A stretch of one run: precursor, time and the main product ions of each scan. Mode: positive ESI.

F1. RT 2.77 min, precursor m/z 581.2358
#mz	Relative intensity
57.0736	7
100.1191	9
201.0437	31
239.0493	25
250.9013	11
257.0539	7
295.1151	29
337.0239	90
345.2064	13
393.0817	67
403.2039	9
439.3394	103
440.3394	127
469.0813	15
469.1262	22
469.1470	10
482.3297	5
521.2034	21
525.1805	145
538.3123	21
563.3851	43
572.4299	11
581.2433	999

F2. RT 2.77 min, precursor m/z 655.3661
#mz	Relative intensity
347.2263	30
525.1799	29
526.1818	88
581.2432	68
582.2461	373
637.3042	23
638.3090	999

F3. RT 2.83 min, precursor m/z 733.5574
#mz	Relative intensity
184.0733	30
340.2968	21
353.2454	101
353.2697	45
358.3062	27
359.3105	22
376.3305	22
403.2814	999

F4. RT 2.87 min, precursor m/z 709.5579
#mz	Relative intensity
353.2605	999
379.2819	636
709.5482	130

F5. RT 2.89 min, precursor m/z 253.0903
#mz	Relative intensity
59.0625	408
88.9378	33
114.9511	25
116.9678	716
134.9776	55
152.9874	29
195.0357	999
253.0875	105

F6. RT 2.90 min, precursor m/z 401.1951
#mz	Relative intensity
88.0752	8
141.0508	13
289.0663	67
289.0996	5
291.2586	5
301.1428	20
338.3457	18
339.3417	47
339.3695	6
341.0992	15
341.2415	50
351.3430	8
383.3333	12
383.3922	6
384.3102	6
401.1934	999

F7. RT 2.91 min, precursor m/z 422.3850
#mz	Relative intensity
71.0856	26
89.0616	108
133.0865	40
149.0195	21
151.0956	215
169.1926	27
195.0338	32
213.2173	46
251.0462	54
257.2491	62
301.2746	42
314.9910	37
319.2839	999
321.2081	153
327.0379	28
362.1996	290
362.2265	33
369.2693	27
381.2493	41
386.3797	74
387.3152	41
404.3387	21
405.2253	28
405.3562	416
422.3878	141

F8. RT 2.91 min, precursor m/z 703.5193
#mz	Relative intensity
184.0729	21
321.2108	177
339.2218	23
347.2253	288
365.2366	35
395.2488	69
498.3841	8
509.3728	28
509.3951	16
541.2653	33
562.4319	13
643.4865	33
643.5044	13
703.5204	999

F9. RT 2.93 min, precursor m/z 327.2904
#mz	Relative intensity
57.0703	24
85.1029	14
98.9860	57
98.9904	8
109.1043	16
152.0604	119
153.0685	58
168.0531	71
171.0810	21
175.0384	10
215.0268	102
228.0961	12
251.0447	160
310.3024	14
327.2950	999

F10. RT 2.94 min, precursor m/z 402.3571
#mz	Relative intensity
100.1125	791
156.9559	162
283.2687	509
290.0754	883
324.2844	233
327.2559	156
328.2293	313
340.3498	558
341.2350	160
342.2385	320
342.2492	999
342.2957	639
385.1151	170
385.3355	339

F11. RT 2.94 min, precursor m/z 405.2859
#mz	Relative intensity
97.1003	19
116.9643	42
120.0896	21
134.9744	22
149.0244	53
195.0368	277
211.0334	28
217.0220	14
345.2959	134
347.2175	27
405.2886	999

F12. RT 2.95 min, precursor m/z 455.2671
#mz	Relative intensity
321.2099	999
335.2274	368
339.2221	133
353.2376	51
395.2493	334
455.2679	739

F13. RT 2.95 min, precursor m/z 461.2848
#mz	Relative intensity
104.9934	84
327.2272	70
379.2819	999
401.2616	181
426.3389	24
461.2849	238

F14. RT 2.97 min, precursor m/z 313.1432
#mz	Relative intensity
57.0701	36
59.0636	54
91.0553	839
119.0817	34
121.0333	130
149.0223	999
205.0854	265
205.0997	56
268.2783	77
278.2222	236
296.1882	325
296.2955	81

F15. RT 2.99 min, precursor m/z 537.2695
#mz	Relative intensity
213.0050	110
379.2890	26
403.2128	270
417.2185	32
417.2346	51
477.2500	999
537.2705	262

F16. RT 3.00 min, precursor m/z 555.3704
#mz	Relative intensity
73.0474	30
122.0716	241
126.0375	39
207.0349	84
208.0330	48
210.0238	18
223.0628	188
224.0620	88
266.9982	104
268.0010	115
281.0529	89
282.0518	131
286.0128	23
297.0856	23
321.2150	22
340.2984	17
341.0160	21
342.0206	50
355.0737	196
356.0723	422
360.0153	22
361.2516	23
361.2719	26
371.1033	270
372.1033	647
376.7764	26
379.2739	26
434.3073	347
446.1170	32
451.2086	21
495.2071	20
495.2440	40
497.2797	74
520.1373	31
538.1501	88
555.3751	999

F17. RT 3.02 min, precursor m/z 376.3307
#mz	Relative intensity
55.0566	26
57.0712	28
67.0570	29
69.0706	48
71.0894	23
81.0710	51
83.0863	49
84.0887	27
85.1037	22
93.0694	28
95.0872	37
98.1076	31
109.1015	32
121.1026	70
122.1054	44
135.1166	44
136.1167	58
247.2393	86
248.2455	102
249.2469	182
256.9584	63
256.9686	35
265.2537	171
266.2560	212
267.2596	472
284.2663	27
285.2678	85
315.9992	30
316.0069	31
339.2874	67
340.2943	30
341.2516	28
341.2963	849
358.1727	38
359.3060	999
376.3286	295

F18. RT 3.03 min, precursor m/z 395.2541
#mz	Relative intensity
59.0623	21
88.0721	33
98.9396	80
100.1115	31
116.9689	76
140.9838	33
158.9980	70
195.0351	125
195.1243	29
201.0458	657
219.0593	62
232.9808	96
314.9720	37
321.2091	743
335.0530	26
335.2254	999
336.2282	38
339.2278	116
353.2347	130
378.2534	41
395.2532	914

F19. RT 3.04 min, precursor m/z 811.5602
#mz	Relative intensity
321.2096	259
339.2177	27
395.2444	143
455.1947	21
455.2669	743
455.3140	18
617.1870	35
617.3375	25
659.4848	66
659.5245	17
670.4807	36
677.4898	23
677.5106	33
751.4825	20
751.5394	208
776.4824	47
793.4542	19
793.4925	26
793.5135	16
811.5529	999

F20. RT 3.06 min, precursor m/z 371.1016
#mz	Relative intensity
59.0623	65
114.9554	23
116.9681	429
134.9788	41
159.0145	44
177.0228	23
195.0364	999
232.9763	40
252.9573	21
266.9977	50
268.9476	102
294.9945	42
310.9959	84
329.0063	114
353.0500	70
355.0830	166

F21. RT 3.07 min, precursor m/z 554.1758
#mz	Relative intensity
73.0482	39
149.0447	28
195.0425	23
207.0311	95
223.0641	272
225.0441	28
266.9990	215
268.9766	31
281.0524	274
285.0082	25
297.0901	69
339.0415	24
341.0209	56
355.0699	843
371.1011	999
429.0943	40
445.1258	37
503.1088	25
519.1352	61
519.1649	28
527.3442	39
537.1500	92
537.4434	39
554.1763	190

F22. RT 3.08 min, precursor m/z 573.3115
#mz	Relative intensity
195.0350	236
217.0175	999
379.2782	212
493.2092	22
573.3082	283

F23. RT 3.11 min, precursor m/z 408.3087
#mz	Relative intensity
81.0199	146
94.0274	66
122.0572	25
136.0743	33
137.0813	21
149.0239	108
150.0888	77
164.1030	67
178.1204	88
192.1373	60
195.1241	33
206.1508	103
220.1679	74
221.1748	677
222.1806	68
236.1592	27
248.1606	66
249.1682	42
250.1785	999
266.1733	421
362.3016	175
391.2885	32
391.3430	40
406.2937	210
408.3086	815

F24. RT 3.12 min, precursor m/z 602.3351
#mz	Relative intensity
81.0176	31
124.9999	20
164.1045	33
184.0736	88
206.1532	30
217.0169	519
220.1641	43
221.1731	439
222.1823	58
248.1716	52
249.1736	54
250.1786	516
266.1725	212
294.1683	35
362.2924	24
362.3058	135
406.2805	53
406.2973	103
407.0200	36
408.3091	999
500.2343	25
584.4086	83
602.3381	518

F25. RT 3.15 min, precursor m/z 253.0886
#mz	Relative intensity
59.0625	392
88.9366	27
114.9529	31
116.9682	712
134.9794	61
152.9911	22
195.0360	999
253.0898	93

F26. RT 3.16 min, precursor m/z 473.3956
#mz	Relative intensity
88.0764	508
116.9677	234
195.0355	999
201.0434	138
237.0815	319
237.1114	50
279.0944	736
293.1843	28
340.2987	269
413.1962	33
413.2766	99
438.3122	68
438.3329	68
473.3955	543

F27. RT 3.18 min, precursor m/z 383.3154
#mz	Relative intensity
273.2572	51
291.2682	60
323.2253	999
324.2260	42
324.3239	23
341.2368	212
365.3021	28

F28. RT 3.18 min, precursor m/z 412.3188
#mz	Relative intensity
59.0620	26
71.0898	28
83.0882	33
89.0604	49
100.1135	227
107.0711	154
121.0993	57
123.1167	33
145.0972	45
149.0291	50
149.0397	27
150.0304	27
169.1910	39
203.1343	32
213.2236	32
217.0189	879
218.0213	999
219.2111	49
232.9831	141
275.2592	801
285.2619	69
293.0074	76
303.2730	263
311.0114	39
325.3184	27
330.2464	155
351.3080	42
352.2675	56
352.3117	232
359.3222	28
377.2990	115
395.2877	86
395.3084	162
395.3497	74

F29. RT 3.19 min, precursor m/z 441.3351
#mz	Relative intensity
59.0628	61
59.0696	16
147.1136	7
153.0022	36
321.2099	236
322.2113	5
323.2266	181
324.2324	11
325.2344	11
339.2143	22
341.2451	43
364.2002	23
381.2336	73
381.2621	75
383.3094	211
385.1955	12
400.2477	24
424.3577	24
441.3335	999

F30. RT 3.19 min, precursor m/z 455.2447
#mz	Relative intensity
105.0251	29
149.0251	46
261.0700	61
261.1350	15
291.0618	16
321.2078	219
339.2124	69
359.2620	18
369.2402	90
373.2267	73
395.2164	56
395.2557	19
397.3262	56
455.2445	999

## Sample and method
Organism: Homo sapiens
Material: cultured liver cells
Method: positive mode QTOF
Strain: HepG2
Project: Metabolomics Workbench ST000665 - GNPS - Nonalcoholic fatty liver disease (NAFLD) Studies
